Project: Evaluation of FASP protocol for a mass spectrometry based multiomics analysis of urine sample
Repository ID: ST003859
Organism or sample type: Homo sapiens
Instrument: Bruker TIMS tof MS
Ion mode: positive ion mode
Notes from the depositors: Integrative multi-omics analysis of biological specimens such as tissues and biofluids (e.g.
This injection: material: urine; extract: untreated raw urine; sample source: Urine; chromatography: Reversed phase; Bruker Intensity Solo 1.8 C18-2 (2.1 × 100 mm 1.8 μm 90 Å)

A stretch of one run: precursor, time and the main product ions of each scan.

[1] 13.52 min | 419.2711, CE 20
(419.2709,100)  (339.9643,25)  (341.2627,23)  (145.0643,20)  (289.1414,20)  (334.1687,18)  (349.0618,14)  (43.0638,12)  (155.0743,12)  (178.8553,11)  (360.2176,10)  (326.8660,6)  (96.0088,5)  (52.0513,4)  (209.1778,4)  (340.3607,4)  (368.7002,4)  (390.6874,4)

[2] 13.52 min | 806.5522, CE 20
(184.0715,100)  (806.5573,50)  (185.0741,18)  (596.5161,13)  (136.0736,12)  (303.2274,11)  (626.5707,11)  (314.0866,10)  (367.1360,10)  (489.2354,10)  (57.0688,10)  (652.6050,10)  (462.1923,9)  (623.4901,9)  (260.0511,8)  (119.0847,8)  (146.9790,7)  (521.2584,7)  (621.5069,7)  (338.1929,7)  (804.5385,7)  (366.1340,7)  (446.3332,7)  (747.4680,7)  (804.5770,7)  (125.9991,6)  (629.1390,5)  (748.6646,5)

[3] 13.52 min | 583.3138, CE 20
(262.2526,100)  (314.2294,88)  (176.0708,77)  (341.3006,74)  (581.3596,70)  (565.2963,56)  (267.2585,44)  (449.1110,42)  (40.9619,35)  (429.3058,32)  (55.0459,16)  (97.8953,16)  (115.9500,16)  (148.0322,16)  (152.8127,16)  (328.2057,16)  (354.0664,16)  (394.7053,16)  (474.2990,16)  (487.2497,16)  (529.4026,16)  (559.4199,16)  (565.9966,16)

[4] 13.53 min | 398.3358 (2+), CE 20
(43.0535,100)  (184.0705,79)  (45.0337,78)  (318.1028,72)  (60.0796,55)  (264.2586,49)  (119.0474,45)  (89.0570,41)  (57.0682,40)  (271.1521,40)  (98.9807,39)  (61.0400,35)  (265.2676,34)  (224.1673,33)  (594.4795,26)  (83.0838,25)  (169.0254,25)  (263.2523,23)  (149.0954,23)  (297.2744,23)  (46.0370,21)  (342.2736,20)  (81.0523,19)  (291.2289,19)  (166.0915,18)  (266.2667,18)  (295.1903,17)  (613.5940,16)

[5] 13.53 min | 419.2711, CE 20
(419.2719,100)  (98.9821,71)  (410.2746,65)  (233.1194,56)  (40.9616,48)  (57.0678,48)  (260.8353,47)  (209.0206,41)  (139.0032,35)  (353.2601,34)  (241.1811,27)  (88.9426,11)  (169.2069,11)  (333.9023,11)  (344.8292,11)  (383.8242,11)

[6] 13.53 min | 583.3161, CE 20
(155.0082,100)  (383.2150,70)  (57.0685,63)  (485.2251,58)  (341.3035,55)  (421.2701,46)  (357.0623,42)  (291.2055,31)  (154.8869,15)  (55.9687,13)  (78.9056,13)  (110.1384,13)  (197.8469,13)  (207.2410,13)  (308.2453,13)  (386.2514,13)  (387.0920,13)  (486.5179,13)  (505.4681,13)

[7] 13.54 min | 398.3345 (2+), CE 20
(45.0328,100)  (43.0531,80)  (184.0706,66)  (318.1042,48)  (124.9982,36)  (71.0858,31)  (271.1511,31)  (43.0186,25)  (478.3187,24)  (255.1243,21)  (338.3392,21)  (121.0622,19)  (227.1238,18)  (253.1408,18)  (264.2640,17)  (166.0626,17)  (213.5621,17)  (690.3895,15)  (400.3587,13)  (334.0973,13)  (352.0349,11)  (482.5228,10)  (480.3255,9)  (360.2236,6)  (166.0164,5)  (184.1056,5)  (184.3638,5)

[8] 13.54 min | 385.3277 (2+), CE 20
(264.2657,100)  (86.0946,92)  (43.0537,86)  (133.0986,54)  (124.9987,43)  (262.2482,40)  (249.7254,38)  (58.0643,35)  (318.2305,33)  (70.0636,32)  (447.3270,32)  (236.2355,31)  (83.0692,30)  (302.9017,26)  (319.1319,26)  (48.1668,7)  (49.8813,7)  (54.8851,7)  (86.4085,7)  (95.7594,7)  (109.0098,7)  (109.1624,7)  (137.4433,7)  (143.1245,7)  (143.4218,7)  (161.1018,7)  (172.0690,7)  (172.8368,7)

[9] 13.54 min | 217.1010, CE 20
(203.1393,100)  (217.1003,77)  (132.0542,39)  (48.0077,11)  (112.1100,11)  (118.0342,11)  (119.0884,11)  (140.1281,11)  (179.2133,11)

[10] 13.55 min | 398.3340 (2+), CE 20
(184.0711,100)  (262.2498,45)  (57.0695,42)  (264.2659,41)  (45.0329,40)  (279.2027,22)  (53.5370,21)  (369.7451,21)  (136.0796,21)  (41.0380,20)  (148.0837,19)  (43.0544,19)  (280.8835,19)  (73.0703,17)  (142.9385,17)  (166.0531,17)  (69.0701,17)  (127.9857,17)  (79.0512,15)  (93.0671,15)  (515.6848,15)  (320.1131,15)  (121.0643,14)  (400.3703,13)  (56.9618,13)  (103.0500,13)  (187.0230,12)  (155.9922,10)

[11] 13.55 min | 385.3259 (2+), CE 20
(264.2651,100)  (184.0719,84)  (199.5198,48)  (69.0700,31)  (42.0326,31)  (124.9983,27)  (377.1895,23)  (57.0686,22)  (95.0840,20)  (236.2305,19)  (43.6113,6)  (68.8054,6)  (93.0110,6)  (141.7402,6)  (177.6534,6)  (204.6044,6)  (223.2411,6)  (234.1983,6)  (244.4242,6)  (278.7802,6)  (285.4060,6)  (303.5556,6)  (305.8602,6)  (310.8751,6)  (355.8964,6)  (415.6538,6)  (436.7036,6)  (448.6612,6)

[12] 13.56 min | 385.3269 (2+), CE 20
(184.0716,100)  (43.0525,35)  (164.9166,30)  (163.0705,26)  (185.0745,26)  (264.2651,26)  (303.2954,25)  (148.0033,24)  (236.2331,23)  (265.2709,23)  (309.1075,20)  (184.2174,13)  (219.9908,12)  (57.0776,12)  (91.3343,12)  (49.9724,6)  (72.2756,6)  (80.2460,6)  (93.7126,6)  (104.1648,6)  (104.8332,6)  (106.5394,6)  (112.1433,6)  (141.2971,6)  (145.3746,6)  (152.4282,6)  (154.5936,6)  (187.2463,6)

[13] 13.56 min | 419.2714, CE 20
(419.2715,100)  (60.0805,16)  (151.1463,16)  (305.8211,14)  (339.7869,14)  (155.0065,11)  (339.2170,11)  (279.9724,7)  (300.9239,5)  (124.0234,3)  (151.0555,3)  (179.0681,3)  (193.0786,3)  (210.8725,3)  (218.8201,3)  (305.2833,3)  (319.1123,3)  (339.1671,3)  (367.9943,3)

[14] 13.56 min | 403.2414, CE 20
(403.2404,100)  (172.9871,21)  (372.7397,17)  (184.0708,15)  (113.9179,4)  (237.9073,4)  (269.9343,4)  (274.2431,4)  (391.2499,4)

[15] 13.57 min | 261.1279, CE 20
(261.1289,100)  (44.0516,54)  (141.9576,38)  (148.9866,25)  (154.9653,17)  (138.9213,7)  (145.9893,7)

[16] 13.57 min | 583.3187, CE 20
(329.1973,100)  (126.0213,88)  (378.1787,73)  (552.3457,73)  (296.1259,69)  (155.0067,64)  (520.5145,53)  (399.2486,36)  (263.0661,27)  (358.7966,27)  (72.9573,14)  (257.1318,14)  (274.7379,14)  (281.1365,14)  (293.9283,14)  (315.8805,14)  (324.7014,14)  (402.0144,14)  (472.6574,14)  (478.0580,14)  (554.5754,14)

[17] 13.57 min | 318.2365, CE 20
(318.2355,100)  (102.0948,14)  (275.0377,12)  (256.2581,8)  (79.9534,3)  (55.0063,3)  (61.8860,3)  (104.0205,3)  (149.0321,3)  (229.0697,3)  (277.0770,3)  (278.8799,3)

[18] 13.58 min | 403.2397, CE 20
(403.2425,100)  (199.0714,79)  (265.2659,70)  (68.9916,65)  (44.0567,56)  (194.0147,54)  (322.1351,52)  (180.0331,51)  (250.2498,51)  (294.1526,51)  (182.9893,49)  (147.0794,43)  (290.2371,38)  (264.2700,36)  (52.0059,14)  (63.9228,14)  (98.9665,14)  (173.8943,14)  (178.0894,14)  (200.8649,14)  (234.7952,14)  (263.2774,14)  (269.1240,14)  (356.3413,14)  (378.0052,14)

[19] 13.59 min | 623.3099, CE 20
(623.3029,100)  (307.2556,92)  (120.9656,85)  (151.1543,85)  (537.4990,72)  (285.0235,68)  (455.0124,68)  (341.3066,60)  (444.2575,60)  (513.7315,57)  (335.8344,49)  (408.1262,36)  (43.9253,19)  (85.9445,19)  (88.9426,19)  (135.1642,19)  (213.7879,19)  (273.9100,19)  (294.2518,19)  (321.9657,19)  (373.2288,19)  (384.0367,19)  (411.1606,19)  (428.4985,19)  (488.8469,19)  (552.2202,19)

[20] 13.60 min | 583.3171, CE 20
(421.2649,100)  (155.0042,57)  (341.3059,57)  (298.9403,56)  (98.9841,52)  (581.3640,33)  (353.2562,32)  (43.0629,14)  (77.9785,14)  (178.9504,14)  (195.8490,14)  (247.1840,14)  (288.3289,14)  (297.1924,14)  (305.2695,14)  (322.2083,14)  (336.4056,14)  (360.3162,14)  (466.4453,14)  (489.4240,14)  (504.1086,14)

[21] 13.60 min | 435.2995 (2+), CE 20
(437.1852,100)  (184.0640,42)  (297.0550,40)  (86.0944,37)  (55.0250,35)  (157.9375,34)  (419.2960,34)  (431.2558,34)  (438.2292,33)  (164.1562,32)  (309.1101,31)  (257.9788,30)  (265.0469,30)  (156.9754,29)  (296.1200,25)  (328.1055,24)  (142.9608,15)  (184.0756,9)  (42.5611,7)  (44.6197,7)  (47.9380,7)  (51.0739,7)  (61.6982,7)  (79.4847,7)  (81.0689,7)  (136.7752,7)  (163.1029,7)  (163.6092,7)

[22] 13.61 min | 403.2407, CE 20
(403.2408,100)  (303.2109,52)  (236.0419,51)  (124.9985,47)  (118.9188,35)  (202.9212,33)  (43.0537,30)  (342.8700,23)  (283.2578,22)  (100.0861,11)  (65.9824,10)  (83.1124,10)  (199.9171,10)  (217.2744,10)  (247.2878,10)  (260.2868,10)  (284.2442,10)  (365.7785,10)  (393.2141,10)  (401.0507,10)

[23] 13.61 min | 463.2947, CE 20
(434.2893,100)  (156.0749,81)  (367.1837,66)  (412.2477,60)  (463.2968,57)  (203.0662,43)  (406.1389,32)  (388.4724,21)  (404.3972,21)  (50.0302,19)  (69.8852,19)  (71.8846,19)  (75.9051,19)  (82.0213,19)  (91.1018,19)  (146.8566,19)  (182.8017,19)  (289.7184,19)  (321.3963,19)  (371.3365,19)  (387.0797,19)  (410.4471,19)  (438.4396,19)  (440.1064,19)

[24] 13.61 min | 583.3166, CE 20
(341.3002,100)  (41.0378,43)  (296.1209,39)  (272.8698,38)  (179.0301,37)  (493.2600,36)  (324.8573,26)  (429.3098,25)  (581.3522,25)  (423.2736,13)  (113.9028,9)  (149.8929,9)  (170.9800,9)  (232.1055,9)  (280.1254,9)  (306.1242,9)  (309.3666,9)  (346.8811,9)  (439.3945,9)  (477.9686,9)  (509.6216,9)  (557.7408,9)

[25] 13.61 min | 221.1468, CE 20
(45.0322,100)  (56.9405,54)  (81.0279,15)  (91.1048,15)  (110.1104,15)  (150.1239,15)  (193.0786,15)  (198.0061,15)

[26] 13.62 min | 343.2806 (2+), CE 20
(264.2656,100)  (43.0543,40)  (57.0686,35)  (236.2350,34)  (55.0540,30)  (185.0734,24)  (268.6169,19)  (124.9971,17)  (302.1411,17)  (45.0335,17)  (265.2658,16)  (184.0703,15)

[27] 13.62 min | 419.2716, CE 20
(419.2710,100)  (112.0470,24)  (67.0564,23)  (57.0685,19)  (68.0568,19)  (264.2626,19)  (83.0096,17)  (321.2051,13)  (348.0851,9)  (98.9830,5)  (176.1482,4)  (87.9229,4)  (109.9933,4)  (171.1486,4)  (220.2500,4)  (266.1414,4)  (282.1494,4)  (289.9164,4)  (290.1948,4)  (343.8259,4)  (365.6643,4)  (399.2962,4)  (404.7860,4)

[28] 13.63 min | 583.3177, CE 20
(250.1750,100)  (341.3045,88)  (411.3039,85)  (565.3203,80)  (421.2699,77)  (311.2930,73)  (460.2063,62)  (499.0259,50)  (581.5394,45)  (64.9270,22)  (76.0695,22)  (135.1460,22)  (254.2316,22)  (350.8618,22)  (397.4078,22)  (398.7123,22)  (433.9294,22)

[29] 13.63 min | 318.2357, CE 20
(318.2361,100)  (128.0589,16)  (123.0768,14)  (75.0260,12)  (300.2477,7)  (56.8896,2)  (172.8802,2)  (259.9370,2)

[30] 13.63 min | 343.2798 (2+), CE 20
(184.0712,100)  (264.2633,50)  (65.0362,25)  (61.0838,23)  (80.9471,20)  (71.0844,14)  (345.3368,14)  (184.8109,13)  (286.1362,13)  (124.9954,12)  (447.3302,9)  (265.8939,7)

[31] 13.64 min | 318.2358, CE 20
(318.2361,100)  (55.0530,16)  (235.0963,14)  (234.8913,10)  (175.1046,9)  (216.8790,9)  (213.8838,8)  (300.2289,7)  (256.2563,6)  (194.9702,2)  (206.0661,2)  (231.0340,2)  (247.2878,2)  (268.9590,2)  (314.3460,2)

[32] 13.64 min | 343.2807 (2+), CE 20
(264.2640,100)  (184.0706,92)  (124.9979,84)  (55.0532,54)  (67.0410,46)  (60.0806,37)  (162.9042,35)  (43.0176,33)  (285.2939,32)  (314.2039,31)  (56.0499,25)  (56.4707,18)  (283.2489,18)  (263.9983,16)  (265.2653,15)  (284.1766,13)  (223.1412,9)  (48.1189,6)  (51.7094,6)  (52.4352,6)  (66.6018,6)  (110.2011,6)  (124.2511,6)  (124.3930,6)  (177.0924,6)  (184.5099,6)  (201.6543,6)  (206.8068,6)

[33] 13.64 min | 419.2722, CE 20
(419.2699,100)  (95.0823,33)  (182.1029,22)  (51.9424,19)  (148.9213,19)  (223.0959,19)  (232.2033,19)  (334.1585,17)  (71.0857,15)  (171.0575,15)  (357.9974,9)  (97.8688,5)  (153.8246,5)  (163.1672,5)  (191.9446,5)  (220.1614,5)  (280.9521,5)  (300.3438,5)  (304.3667,5)  (330.9106,5)

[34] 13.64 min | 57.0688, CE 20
(49.7870,100)

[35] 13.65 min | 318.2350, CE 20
(318.2360,100)  (299.1249,20)  (73.0273,17)  (131.0826,17)  (117.0697,16)  (104.9456,15)  (209.1049,9)  (199.0027,8)  (152.0318,5)  (135.0108,3)  (156.8964,3)  (199.2288,3)  (256.7892,3)  (267.1475,3)  (294.0981,3)  (294.6833,3)

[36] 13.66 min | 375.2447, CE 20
(375.2460,100)  (296.1201,27)  (297.1270,10)  (171.0743,7)  (136.0467,7)  (224.1276,7)  (296.1583,4)  (208.0388,4)  (331.1336,4)  (296.1443,3)  (343.2870,1)  (56.9999,1)  (75.9845,1)  (77.8870,1)  (93.0807,1)  (182.9972,1)  (259.0508,1)

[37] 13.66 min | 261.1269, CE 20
(145.0986,100)  (120.9430,94)  (116.9800,92)  (91.0549,52)  (122.1011,21)  (81.9843,19)  (199.9416,19)

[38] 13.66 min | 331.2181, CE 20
(42.0328,100)  (149.0765,100)  (331.2216,100)  (171.1161,68)  (157.9471,62)  (91.0550,55)  (72.9415,45)  (202.8255,19)  (44.9205,17)  (44.9795,17)  (78.1118,17)  (112.0834,17)  (146.9480,17)  (183.9638,17)  (187.0571,17)  (197.8999,17)

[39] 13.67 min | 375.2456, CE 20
(375.2452,100)  (296.1211,20)  (285.0630,6)  (322.8118,6)  (249.0810,5)  (275.8744,4)  (149.0974,3)  (57.0341,3)  (314.1812,3)  (297.1297,3)  (315.1546,3)  (299.8315,2)  (103.0385,1)  (121.9839,1)  (155.0943,1)  (158.0522,1)  (210.9272,1)  (220.0821,1)  (221.8343,1)  (245.7430,1)  (245.7701,1)  (250.9593,1)  (316.2773,1)  (331.6945,1)  (367.7441,1)

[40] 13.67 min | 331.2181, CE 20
(331.2193,100)  (282.0358,54)  (91.0527,36)  (150.9086,29)  (57.0737,25)  (43.0299,8)  (131.1561,8)  (195.9414,8)  (201.0565,8)  (245.7849,8)  (289.8040,8)  (320.7035,8)

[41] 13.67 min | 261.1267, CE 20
(206.0635,100)  (162.9727,91)  (123.1149,84)  (174.1329,77)  (261.1239,75)  (105.0700,73)  (188.9579,20)  (196.0998,20)

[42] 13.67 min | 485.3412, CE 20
(121.0629,100)  (45.0335,51)  (315.1796,45)  (291.2288,37)  (247.2058,23)  (58.9179,10)  (203.0404,10)  (219.2063,10)  (233.2563,10)  (436.7365,10)  (466.4453,10)

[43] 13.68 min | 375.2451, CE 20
(375.2442,100)  (296.1211,36)  (40.9619,13)  (51.9410,8)  (79.0535,8)  (61.0384,8)  (249.1083,6)  (184.0665,5)  (168.0523,4)  (297.1234,3)  (319.9100,3)  (57.0141,3)  (188.8792,2)

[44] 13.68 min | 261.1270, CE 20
(158.0662,100)  (50.9235,19)  (59.9028,19)  (72.8875,19)  (187.1797,19)  (206.9424,19)  (221.8156,19)  (227.9245,19)

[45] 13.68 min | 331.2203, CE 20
(71.0857,100)  (225.0927,98)  (134.8667,84)  (275.8875,82)  (259.1236,45)  (57.0770,18)  (149.8275,18)  (194.2510,18)  (232.9492,18)  (270.9216,18)  (321.8078,18)

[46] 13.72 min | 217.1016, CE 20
(55.0529,100)  (217.1010,69)  (204.9670,36)  (103.1247,16)  (175.2025,16)  (183.1418,16)  (201.8239,16)  (209.8512,16)

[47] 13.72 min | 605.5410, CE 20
(605.5329,100)  (164.9142,71)  (184.0701,57)  (508.1685,49)  (343.3095,39)  (603.5278,38)  (294.1034,31)  (50.0569,15)  (112.9671,15)  (204.9800,15)  (242.7953,15)  (256.2253,15)  (267.0447,15)  (381.0364,15)  (402.1342,15)  (410.9758,15)  (411.9706,15)  (481.2593,15)  (520.0419,15)  (562.0922,15)

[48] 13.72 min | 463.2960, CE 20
(463.2968,100)  (45.0321,41)  (301.1458,23)  (179.1397,20)  (397.7619,18)  (128.9797,18)  (447.1343,17)  (265.0219,16)  (243.0518,14)  (310.0889,14)  (396.2550,9)  (215.0376,5)  (45.9076,4)  (53.0219,4)  (115.8383,4)  (123.9114,4)  (171.0993,4)  (174.0829,4)  (206.1518,4)  (266.2593,4)  (304.1830,4)  (312.3789,4)  (329.9278,4)  (334.1091,4)  (393.2951,4)

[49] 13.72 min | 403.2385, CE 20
(403.2422,100)  (353.8480,77)  (41.0379,73)  (237.2358,61)  (120.0784,42)  (283.0367,37)  (358.8856,34)  (322.1382,29)  (186.9994,27)  (65.9084,10)  (196.9106,10)  (257.0059,10)  (270.2752,10)  (279.2002,10)  (324.7694,10)  (326.7154,10)  (393.1331,10)

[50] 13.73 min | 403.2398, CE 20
(403.2400,100)  (184.0718,54)  (201.9270,44)  (55.0586,40)  (262.2484,30)  (284.9204,28)  (151.9068,25)  (206.9827,22)  (289.0426,18)  (332.2456,13)  (125.8486,11)  (125.0020,6)  (132.1678,6)  (153.0109,6)  (197.1048,6)  (246.9716,6)  (272.9926,6)  (328.8097,6)  (396.3057,6)  (397.8905,6)

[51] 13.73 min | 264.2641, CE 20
(57.0673,100)  (109.0985,83)  (71.1058,14)  (119.9545,14)  (191.1094,14)  (212.1159,14)  (216.9039,14)  (256.8698,14)
